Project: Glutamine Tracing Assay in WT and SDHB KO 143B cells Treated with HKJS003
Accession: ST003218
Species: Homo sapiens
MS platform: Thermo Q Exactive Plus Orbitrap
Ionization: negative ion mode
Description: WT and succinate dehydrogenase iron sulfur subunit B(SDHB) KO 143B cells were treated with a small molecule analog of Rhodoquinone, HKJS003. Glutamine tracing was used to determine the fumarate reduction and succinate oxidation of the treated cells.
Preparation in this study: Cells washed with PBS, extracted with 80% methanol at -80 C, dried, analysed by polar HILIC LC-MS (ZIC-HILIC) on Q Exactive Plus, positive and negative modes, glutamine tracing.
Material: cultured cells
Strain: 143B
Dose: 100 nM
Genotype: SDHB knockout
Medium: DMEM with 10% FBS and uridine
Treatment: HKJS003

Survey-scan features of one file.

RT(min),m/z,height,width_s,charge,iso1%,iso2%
2.34,409.344,5.3e4,7,1,27,-
2.35,298.275,7.6e4,12,1,27,-
2.35,653.376,5.6e4,12,-,-,-
2.37,216.089,6.7e4,10,-,-,-
2.37,201.077,5.9e4,12,-,-,-
2.37,381.204,5.8e4,10,-,-,-
2.37,184.062,5.8e4,10,-,-,-
2.37,212.094,5.1e4,7,-,-,-
2.37,190.073,5.0e4,7,-,-,-
2.37,242.176,2.8e5,7,1,14,-
2.37,528.295,1.2e5,8,1,23,-
2.39,188.035,1.7e5,9,-,-,-
2.39,164.046,5.2e4,12,-,-,-
2.42,448.307,9.6e4,7,1,29,-
2.44,207.012,2.3e5,10,-,-,-
2.44,341.281,1.6e5,7,1,21,-
2.44,514.285,7.7e4,6,1,36,-
2.44,107.049,7.3e4,13,-,-,-
2.46,255.114,4.4e5,6,1,16,-
2.46,129.048,1.3e5,7,-,-,-
2.46,873.671,6.5e4,48,-,-,-
2.49,182.045,2.3e5,7,-,-,-
2.49,238.128,1.0e5,9,-,-,-
2.49,251.013,7.9e4,5,-,-,-
2.49,279.127,5.4e4,4,-,-,-
2.49,145.086,5.2e4,45,-,-,-
2.51,85.065,1.1e5,7,-,-,-
2.51,262.579,8.8e4,6,2,32,-
2.51,766.531,7.0e4,16,-,-,-
2.51,215.092,6.8e4,9,-,-,-
2.51,229.155,6.3e4,5,-,-,-
2.52,289.120,1.5e5,4,1,16,-
2.52,566.284,1.1e5,12,1,38,-
2.52,378.242,8.2e4,6,-,-,-
2.54,203.105,1.9e5,6,-,-,-
2.54,180.033,1.1e5,7,-,-,-
2.54,155.070,6.5e4,28,-,-,-
2.54,412.318,6.5e4,4,-,-,-
2.54,149.060,5.0e4,19,-,-,-
2.56,189.077,1.5e5,31,-,-,-
